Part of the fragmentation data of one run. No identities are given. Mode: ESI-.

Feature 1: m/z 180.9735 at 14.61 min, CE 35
44.9977: 100,
49.0035: 55,
68.9954: 4,
90.9038: 8,
92.9195: 39,
92.9932: 98,
136.9829: 37

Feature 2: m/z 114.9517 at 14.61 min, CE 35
41.9981: 5,
44.9208: 5,
44.9977: 15,
47.0020: 16,
53.9978: 4,
64.8949: 4,
68.9953: 17,
97.9307: 100,
107.9503: 4,
114.9510: 87

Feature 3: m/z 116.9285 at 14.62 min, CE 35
73.0292: 5,
100.9254: 100

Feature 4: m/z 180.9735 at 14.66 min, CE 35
44.9977: 100,
49.0035: 52,
68.9954: 3,
90.9039: 10,
92.9194: 44,
92.9932: 86,
112.9853: 3,
136.9829: 34

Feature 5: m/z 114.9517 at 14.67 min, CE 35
41.9981: 9,
44.9978: 12,
47.0020: 18,
59.0134: 5,
68.9953: 17,
97.9307: 93,
102.9316: 5,
114.9510: 100

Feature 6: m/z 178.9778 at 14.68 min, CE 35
44.9977: 100,
47.0078: 22,
90.9242: 3,
90.9976: 41,
94.9926: 4,
134.9873: 20

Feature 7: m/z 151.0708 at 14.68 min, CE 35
41.9981: 4,
44.9978: 11,
58.0662: 4,
65.0091: 4,
66.9445: 3,
76.9669: 4,
86.0508: 39,
88.0665: 100,
106.0770: 81,
151.0700: 10

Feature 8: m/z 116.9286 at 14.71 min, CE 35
44.9979: 3,
73.0291: 6,
100.9254: 100

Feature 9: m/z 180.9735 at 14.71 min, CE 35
44.9977: 100,
49.0035: 58,
90.9038: 11,
92.9194: 44,
92.9932: 86,
112.9848: 5,
136.9829: 40

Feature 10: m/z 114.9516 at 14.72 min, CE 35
41.9982: 7,
44.9977: 17,
47.0020: 16,
68.9953: 20,
71.0341: 4,
96.9407: 6,
97.0130: 5,
97.0170: 5,
97.9308: 77,
114.9510: 100

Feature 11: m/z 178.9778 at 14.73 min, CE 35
44.9977: 100,
47.0078: 26,
47.0092: 4,
90.9976: 45,
94.9927: 3,
134.9872: 23

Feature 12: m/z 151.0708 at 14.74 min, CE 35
44.9978: 9,
52.0274: 3,
71.9691: 3,
86.0508: 39,
88.0665: 100,
104.0160: 4,
106.0770: 69,
126.9745: 4,
151.0700: 13

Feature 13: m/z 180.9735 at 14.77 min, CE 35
44.9977: 100,
49.0035: 49,
68.9953: 6,
90.9038: 9,
92.9194: 43,
92.9932: 86,
112.9848: 5,
136.9828: 36,
180.9726: 3

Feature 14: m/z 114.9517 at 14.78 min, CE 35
41.9982: 11,
44.9978: 11,
47.0020: 22,
67.9128: 6,
68.9953: 28,
97.9307: 91,
114.9510: 100

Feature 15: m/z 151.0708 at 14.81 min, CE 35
44.9977: 11,
60.0052: 4,
70.0969: 4,
86.0509: 40,
88.0665: 100,
106.0770: 75,
124.1671: 3,
125.8848: 3,
151.0702: 7

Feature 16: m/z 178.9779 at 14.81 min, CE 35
44.9977: 100,
47.0078: 20,
90.9242: 3,
90.9976: 47,
94.9925: 4,
134.9872: 20

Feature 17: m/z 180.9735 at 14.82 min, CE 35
44.9977: 100,
49.0035: 48,
68.9954: 3,
90.9038: 9,
92.9194: 38,
92.9932: 84,
112.9851: 3,
136.9090: 3,
136.9829: 34

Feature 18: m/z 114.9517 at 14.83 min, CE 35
41.9982: 6,
44.9978: 12,
47.0020: 15,
68.9953: 20,
71.0134: 6,
75.9814: 6,
97.9307: 76,
102.0659: 5,
114.9510: 100

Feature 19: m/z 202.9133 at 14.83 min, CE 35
44.9978: 56,
70.9552: 30,
75.0047: 100,
90.1059: 36,
142.1557: 37

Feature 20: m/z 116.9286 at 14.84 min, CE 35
50.9155: 4,
62.0877: 4,
65.0147: 4,
71.0812: 4,
73.0290: 10,
78.9171: 4,
100.9254: 100

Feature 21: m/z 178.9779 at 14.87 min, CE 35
44.9977: 100,
47.0078: 26,
90.9243: 4,
90.9976: 47,
94.9928: 4,
122.9585: 3,
134.9873: 31

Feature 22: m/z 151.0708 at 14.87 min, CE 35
43.9536: 4,
44.9978: 10,
63.0029: 5,
75.0129: 3,
86.0509: 47,
88.0665: 100,
102.1281: 4,
106.0770: 67,
146.8512: 4,
151.0700: 11

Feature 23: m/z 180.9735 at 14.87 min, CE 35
44.9977: 100,
49.0035: 54,
68.9953: 5,
90.9038: 9,
92.9194: 39,
92.9932: 79,
112.9850: 4,
136.9094: 4,
136.9829: 31

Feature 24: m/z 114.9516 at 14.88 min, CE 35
41.9982: 10,
44.9977: 15,
47.0020: 18,
48.9081: 5,
49.9126: 4,
59.9015: 4,
68.9953: 17,
97.9307: 58,
114.9510: 100

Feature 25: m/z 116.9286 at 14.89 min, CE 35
73.0290: 5,
99.9252: 100,
116.9278: 59

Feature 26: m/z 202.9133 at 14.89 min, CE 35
41.9977: 25,
44.9978: 41,
46.9166: 24,
54.9985: 41,
65.0206: 28,
70.9086: 28,
75.0046: 100,
95.0720: 26,
136.9311: 25

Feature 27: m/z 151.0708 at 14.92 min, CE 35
44.0304: 6,
80.9584: 7,
86.0508: 41,
88.0664: 100,
106.0770: 60,
151.0703: 8

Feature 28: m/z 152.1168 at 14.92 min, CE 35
44.1976: 14,
56.0163: 15,
62.3327: 13,
62.4939: 14,
84.8832: 13,
105.9863: 12,
149.5909: 18,
149.6181: 100,
149.6594: 16,
149.7255: 15

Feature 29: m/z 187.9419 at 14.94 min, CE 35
40.8269: 18,
46.4495: 22,
50.7286: 27,
68.3265: 22,
82.7469: 20,
94.1624: 21,
151.4084: 21,
162.8208: 22,
166.1814: 19,
172.3603: 22,
174.0660: 21,
178.2975: 100

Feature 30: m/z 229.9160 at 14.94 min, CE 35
51.0406: 59,
83.9306: 100,
83.9916: 62,
93.9720: 60,
180.0163: 66,
214.8376: 58,
223.2141: 70

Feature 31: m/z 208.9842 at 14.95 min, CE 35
44.9977: 95,
46.0276: 23,
70.9205: 24,
87.9679: 29,
92.9952: 100,
117.1182: 28,
142.9920: 38,
159.0794: 26,
197.9807: 29

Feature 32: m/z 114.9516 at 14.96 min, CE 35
42.0086: 60,
44.9574: 41,
63.0178: 44,
74.8938: 49,
114.9511: 100

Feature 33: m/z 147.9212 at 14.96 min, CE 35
40.0687: 100,
52.9846: 72,
55.0713: 79,
69.8950: 81,
80.9188: 82

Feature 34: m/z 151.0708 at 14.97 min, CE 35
71.0564: 16,
86.0509: 38,
88.0664: 100,
106.0770: 53,
108.0292: 14

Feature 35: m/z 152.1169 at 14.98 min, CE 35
83.0276: 100,
99.9615: 85,
126.8828: 83,
127.8973: 91

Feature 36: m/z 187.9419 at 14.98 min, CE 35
44.9978: 100,
48.9917: 82,
56.0460: 73,
85.0383: 69,
136.1668: 77

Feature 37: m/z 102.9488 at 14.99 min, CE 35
41.9982: 36,
44.9978: 28,
54.9992: 26,
57.0341: 36,
59.0133: 100,
59.0148: 28,
76.0093: 27,
99.9390: 26

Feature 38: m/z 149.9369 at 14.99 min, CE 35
41.4640: 68,
44.9978: 100,
52.7076: 69,
97.5848: 61,
105.1401: 74,
117.7373: 68

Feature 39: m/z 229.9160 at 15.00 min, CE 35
45.3689: 9,
45.7900: 10,
48.9742: 11,
50.7279: 25,
51.7596: 10,
52.3013: 10,
54.6341: 11,
75.2314: 11,
89.9986: 11,
95.7705: 11,
116.6124: 10,
155.5237: 12,
178.2952: 100

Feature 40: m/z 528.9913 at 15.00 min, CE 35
229.8624: 80,
298.9122: 82,
335.3344: 77,
510.1911: 100

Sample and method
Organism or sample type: Homo sapiens
MS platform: Thermo Orbitrap Fusion Lumos Tribrid
Preparation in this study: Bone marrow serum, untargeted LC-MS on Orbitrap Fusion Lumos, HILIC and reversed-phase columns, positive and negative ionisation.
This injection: treatment: CD19 CAR T cell therapy; material: bone marrow serum; method: reversed-phase negative; clinical group: leukemia, long-term responder to CD19 CAR T therapy; time: day 28 after CAR T infusion
Project: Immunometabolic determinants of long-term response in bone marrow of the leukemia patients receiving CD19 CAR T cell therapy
